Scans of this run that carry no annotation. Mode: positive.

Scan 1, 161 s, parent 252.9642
123.1130:31 146.9097:31 154.9089:28 183.9088:31 198.9283:48 199.9303:28 216.9380:100 234.9558:42 235.9425:31 252.9674:29

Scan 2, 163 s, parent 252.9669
96.0702:36 120.9517:37 165.9230:42 194.9106:44 198.9270:100 200.9249:35 213.9285:55 216.9409:80 218.9362:40 234.9473:39

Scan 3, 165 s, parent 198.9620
107.0229:25 120.9604:24 138.9516:100 140.1076:24 140.9551:26 144.9691:24 156.9613:28 156.9940:26 157.9681:27 174.9688:66

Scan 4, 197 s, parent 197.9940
115.0009:17 120.9421:21 122.9498:23 138.9501:100 139.1460:21 139.9548:16 156.9624:68 158.9731:16 170.9628:17 174.9728:35

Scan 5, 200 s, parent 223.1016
116.9312:100 126.9474:29 134.9636:40 156.9718:77 160.9237:33 171.9765:45 173.8740:32 174.9920:40 196.0713:31 207.0365:37

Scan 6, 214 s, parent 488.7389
120.0822:100 121.0866:63 177.1005:43 219.1051:46 265.1074:42 276.1364:58 391.1519:39 393.7937:45 412.8302:42 453.2039:41

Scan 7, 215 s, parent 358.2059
110.0712:30 152.0711:100 226.1082:29 251.1098:28 254.7880:28 269.0822:31 300.8374:32 316.1606:27 331.6517:28 351.8827:28

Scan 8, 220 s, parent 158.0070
106.9938:39 115.9643:100 116.9277:29 119.9558:28 124.9762:39 125.9761:27 135.0447:31 143.0706:41 144.0756:37 156.0826:46

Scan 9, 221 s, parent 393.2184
149.0219:100 195.1472:34 228.1421:36 264.9327:33 266.8539:33 291.1703:41 300.1086:35 313.3678:38 321.8699:35 391.2013:38

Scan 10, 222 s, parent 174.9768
105.9488:36 106.9592:44 116.9276:43 122.9430:40 138.9481:100 141.0210:32 156.9655:43 158.9729:34 159.9053:32 172.9933:36

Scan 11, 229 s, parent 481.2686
95.0489:9 142.0511:8 144.0697:12 197.0480:8 239.1081:9 399.3110:11 401.6610:9 410.4803:9 436.2317:8 481.2642:100

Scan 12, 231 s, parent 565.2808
172.1318:100 201.1232:30 202.1373:29 279.1023:29 297.1885:36 339.9564:29 493.2312:34 493.8856:29 499.2470:32 527.8127:28

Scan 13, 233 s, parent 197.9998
117.0720:29 120.9526:100 120.9825:28 121.9389:28 122.9473:32 138.9510:78 140.9649:35 156.9624:31 158.9777:29 174.9743:37

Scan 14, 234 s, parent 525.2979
176.1165:100 183.0299:79 225.1814:71 229.1802:73 358.8234:85 361.1836:87 437.2795:92 442.9203:79 447.3210:79 451.9845:92

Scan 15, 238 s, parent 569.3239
226.9560:18 232.1274:16 260.9339:15 278.9359:18 281.1575:16 325.0878:16 360.8434:16 388.2289:17 490.8160:17 569.3183:100

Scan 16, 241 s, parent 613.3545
205.1192:19 334.1755:19 372.9009:25 396.8884:22 403.9376:33 472.8391:28 527.7803:22 528.8325:20 578.2788:21 613.3459:100

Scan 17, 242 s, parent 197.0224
51.9668:37 105.9529:31 107.0518:33 122.9543:33 135.9411:40 138.9552:100 144.9933:40 156.9698:32 157.0715:36 174.9729:69

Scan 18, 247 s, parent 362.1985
205.1250:70 221.0078:71 256.9402:68 284.9010:91 289.2071:89 297.9162:70 318.9769:71 320.8900:100 322.1412:92 323.8904:79

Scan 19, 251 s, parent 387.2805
157.1039:3 177.9842:3 178.1201:22 185.1416:4 189.1686:3 205.1313:100 205.1890:4 206.1348:13 225.1516:3 267.8789:3

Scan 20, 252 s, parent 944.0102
225.1039:50 372.1865:66 599.4031:59 674.1439:78 784.7329:78 808.8620:100 815.8280:76 825.4064:84 940.5526:60 941.4562:52

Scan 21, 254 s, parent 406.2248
143.0778:68 176.1095:68 249.1994:76 252.9966:62 253.0789:70 282.9026:61 303.2130:74 338.8602:67 402.8069:62 406.2188:100

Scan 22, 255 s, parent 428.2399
305.9427:86 320.9811:79 345.2055:95 345.8492:85 349.8843:86 356.1329:85 372.9931:78 382.8554:91 425.7161:100 426.2172:97

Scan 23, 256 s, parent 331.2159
91.0556:98 137.0572:89 143.0846:91 162.9015:85 194.9051:81 207.0535:100 249.1298:96 250.9205:78 261.8734:81 270.8709:87

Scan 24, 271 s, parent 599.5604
348.3003:100 406.7667:94 416.8801:78 487.4301:98 491.5262:83 510.2426:98 514.8566:87 522.2759:76 553.8649:83 597.3467:100

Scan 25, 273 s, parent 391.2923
149.0215:56 150.0283:35 177.0852:39 207.1023:42 225.9706:37 302.8869:40 306.8835:38 320.8029:40 325.1631:37 389.2574:100

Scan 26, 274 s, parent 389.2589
143.0609:57 149.0253:100 222.9322:60 233.1109:47 264.9033:48 282.8922:81 285.8726:63 303.3755:65 345.1871:48 351.1625:65

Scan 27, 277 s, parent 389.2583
149.0224:84 196.0628:79 243.1752:93 266.8862:82 270.9136:93 288.9497:82 300.9261:93 326.8340:79 339.8240:100 387.2285:79

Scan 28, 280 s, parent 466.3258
161.1333:41 199.1458:79 213.1648:44 227.1443:64 227.1793:46 319.2424:83 337.2537:100 338.2579:57 412.2899:85 413.2891:53

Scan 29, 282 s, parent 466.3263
133.1018:59 189.1275:54 209.1339:53 213.1602:47 227.1426:99 293.2274:47 295.2332:66 319.2438:83 337.2501:82 412.2827:100

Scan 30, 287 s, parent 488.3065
204.0715:44 242.1489:40 269.9251:40 295.1639:43 363.2252:43 397.1143:41 413.2645:62 428.2823:52 428.8592:64 470.2778:100

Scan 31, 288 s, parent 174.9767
90.9038:39 92.9033:63 107.9991:37 110.9792:33 116.9319:35 132.9663:51 134.9474:38 138.9567:58 156.9624:100 174.9792:62

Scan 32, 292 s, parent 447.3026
135.0654:77 225.8899:74 232.1092:74 247.9283:65 275.1495:65 283.9544:65 307.9130:68 376.8431:100 391.0144:75 393.0439:68

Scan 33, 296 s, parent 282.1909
124.9905:16 128.0620:16 130.0699:18 152.0584:16 154.0677:16 169.0889:21 171.1046:16 184.1143:100 207.0879:17 212.1420:18

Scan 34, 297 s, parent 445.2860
203.0378:40 214.1672:39 225.1603:44 247.1764:40 334.1242:40 338.9767:40 340.3962:40 384.0827:44 414.3962:50 445.2797:100

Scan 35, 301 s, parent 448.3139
188.1092:59 245.1187:65 262.9211:64 300.8983:55 301.8450:59 319.2432:100 330.8545:67 362.8156:65 445.2747:57 446.2648:57

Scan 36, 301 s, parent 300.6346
157.0639:86 161.1332:82 203.1031:84 210.9088:100 212.0057:79 223.1074:95 244.1361:97 245.1343:89 267.1039:81 268.1882:81

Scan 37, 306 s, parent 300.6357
143.9981:51 183.1028:51 188.0999:53 243.1165:59 244.1314:100 251.9213:63 252.1267:55 253.1358:80 270.8811:65 283.1569:52

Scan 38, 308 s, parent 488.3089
110.0752:25 332.8596:25 352.3232:31 356.0351:24 386.4659:25 413.2621:100 414.2668:29 431.2778:27 470.2799:73 471.2817:27

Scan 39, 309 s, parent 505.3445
134.9427:93 140.1430:96 173.0063:80 387.1666:85 408.8121:76 442.2712:78 448.3232:100 454.8068:89 488.2898:78 503.3109:75

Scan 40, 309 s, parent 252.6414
119.9600:56 137.0548:57 147.1146:100 151.0098:72 154.9137:68 179.1010:77 193.1088:69 197.1176:55 226.1351:55 234.9496:64

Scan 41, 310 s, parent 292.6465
107.0847:49 119.1048:51 135.0375:44 141.9939:42 205.1451:50 206.9475:46 222.1363:47 223.9048:47 244.1270:100 253.1419:44

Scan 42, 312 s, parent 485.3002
319.2468:18 337.2505:32 412.2846:100 413.2915:50 430.2923:81 431.2991:18 448.3159:31 449.3052:20 466.3164:20 470.2812:21

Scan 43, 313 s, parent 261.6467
107.0881:100 133.1035:89 137.0781:63 162.0642:53 192.9981:53 195.1081:54 199.0981:64 217.0986:54 231.1427:53 246.1418:53

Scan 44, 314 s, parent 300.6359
123.0798:57 133.0971:68 166.9526:81 205.0905:54 211.1047:56 226.1709:53 244.1289:100 253.1382:58 254.2088:51 281.2440:62

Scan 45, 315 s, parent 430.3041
112.0827:44 185.1314:59 202.1342:69 213.1625:57 227.1427:100 255.1788:61 311.2360:57 319.2469:53 320.2398:62 412.2850:43

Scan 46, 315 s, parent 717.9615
218.1087:30 327.2011:30 413.2767:33 430.3021:38 431.3033:25 448.3043:33 466.3192:100 467.3227:33 486.7763:25 488.2910:36

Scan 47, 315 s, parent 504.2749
140.1407:43 255.1757:42 275.1229:40 279.1319:45 342.1172:46 372.9968:45 389.2254:46 471.6754:51 472.6615:44 486.2509:100

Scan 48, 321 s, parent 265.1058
111.0673:36 162.0999:42 183.0720:79 185.0875:36 190.0347:44 201.0792:100 212.9604:38 219.0908:63 221.9467:43 237.0931:37

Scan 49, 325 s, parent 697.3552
448.8127:68 468.1984:51 511.8400:63 519.2648:56 592.8284:64 620.0682:64 695.3311:100 695.3892:61 695.4371:61 697.3506:85

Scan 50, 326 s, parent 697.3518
196.9530:35 386.8422:38 388.2645:37 530.4910:38 535.2876:41 548.5150:39 550.2224:37 553.5655:43 578.2457:40 695.3256:100

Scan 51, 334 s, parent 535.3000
160.0363:42 203.0097:42 233.0745:45 291.1837:59 295.0889:51 387.2453:42 476.9771:44 486.5440:44 533.2743:100 533.3632:51

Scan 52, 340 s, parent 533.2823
91.0615:98 172.1177:84 286.9812:80 298.8757:82 357.1445:100 371.2199:87 375.9940:80 378.8437:91 439.1509:85 445.2236:82

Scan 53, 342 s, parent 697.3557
137.9559:17 243.2189:15 294.0949:16 353.2735:16 390.8453:16 437.1217:18 545.0198:19 601.8226:20 695.3286:100 695.3887:22

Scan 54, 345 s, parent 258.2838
107.1055:43 109.0962:52 127.0418:43 130.8817:43 132.0867:49 140.9952:50 147.1057:100 152.0833:51 164.9787:51 165.0708:44

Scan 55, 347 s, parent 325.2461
96.9580:43 121.1007:61 131.0889:100 135.0793:47 148.1208:47 163.0059:54 172.1437:46 186.9144:44 219.1006:49 291.9247:53

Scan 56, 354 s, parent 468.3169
104.1056:100 124.9975:29 184.0729:78 194.1007:35 223.0247:28 265.0691:25 272.8340:29 285.2476:28 296.8527:29 357.1183:43

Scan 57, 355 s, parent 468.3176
104.1072:30 124.9951:15 153.8531:17 184.0741:100 273.1527:16 289.1328:15 327.9436:16 333.8448:15 391.2311:18 466.2725:15

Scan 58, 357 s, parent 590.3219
97.0659:32 104.1112:32 331.2674:45 339.6557:31 345.1024:32 387.2875:35 405.3007:100 406.2997:41 423.3054:33 508.2834:33

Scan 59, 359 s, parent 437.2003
130.0861:68 164.9430:56 183.1084:60 224.9848:69 275.1631:63 293.0653:100 318.1816:67 359.6616:56 377.2263:73 435.2528:56

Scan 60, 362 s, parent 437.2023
109.0254:21 124.0312:20 195.0832:24 252.8665:19 263.1311:20 267.1562:20 276.1110:20 303.8368:21 325.1355:21 437.1962:100

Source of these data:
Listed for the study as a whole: Acropora, Porites
MS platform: maXis
Transect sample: D
Extract: 70% methanol
Material: coral or algae tissue disc
Setting: Vostok island
Method: maXis qTOF positive mode
Data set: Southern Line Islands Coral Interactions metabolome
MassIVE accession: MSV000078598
